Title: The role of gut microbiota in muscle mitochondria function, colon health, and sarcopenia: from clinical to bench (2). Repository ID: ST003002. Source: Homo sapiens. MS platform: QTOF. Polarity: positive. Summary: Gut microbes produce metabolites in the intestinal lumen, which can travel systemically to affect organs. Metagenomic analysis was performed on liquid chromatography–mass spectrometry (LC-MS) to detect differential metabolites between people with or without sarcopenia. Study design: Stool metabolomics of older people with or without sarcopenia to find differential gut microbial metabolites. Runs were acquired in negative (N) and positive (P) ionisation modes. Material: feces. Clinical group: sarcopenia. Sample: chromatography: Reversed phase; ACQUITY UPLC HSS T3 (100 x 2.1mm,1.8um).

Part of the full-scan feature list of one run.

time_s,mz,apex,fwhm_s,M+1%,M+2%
93,205.969,4.9e2,5,-,-
93,302.207,4.0e2,6,-,-
93,143.069,3.8e2,3,-,-
93,271.081,3.3e2,4,-,-
93,126.022,4.4e2,25,-,-
93,153.041,3.2e2,6,-,-
94,70.981,8.1e2,38,-,-
94,143.019,5.4e2,50,-,-
94,142.954,3.6e2,11,-,-
95,82.998,1.4e3,35,-,-
95,337.173,7.5e2,12,-,-
96,245.161,1.3e3,6,-,-
96,264.090,1.2e3,4,-,-
96,183.051,7.4e2,4,-,-
96,157.974,5.7e2,26,-,-
96,222.112,2.9e2,4,-,-
96,101.950,1.5e3,21,-,-
96,187.064,9.8e2,90,-,-
96,99.979,8.8e2,101,-,-
96,141.040,7.7e2,32,-,-
96,234.112,5.7e2,9,-,-
96,136.930,4.9e2,26,-,-
96,184.061,4.7e2,6,-,-
96,240.091,3.8e2,4,-,-
96,128.070,3.7e2,17,-,-
96,161.135,3.7e2,12,-,-
96,153.979,3.4e2,11,-,-
97,172.978,1.5e3,39,-,-
97,268.131,5.9e2,5,-,-
97,256.964,5.7e2,17,-,-
97,169.133,4.2e2,5,-,-
97,158.937,4.1e2,38,-,-
97,91.015,4.0e2,21,-,-
97,387.125,3.8e2,4,-,-
97,71.953,3.7e2,15,-,-
97,345.202,3.3e2,5,-,-
97,254.175,4.6e2,7,-,-
98,382.149,1.7e3,4,27,-
98,209.092,1.3e3,7,-,-
98,257.150,8.5e2,3,-,-
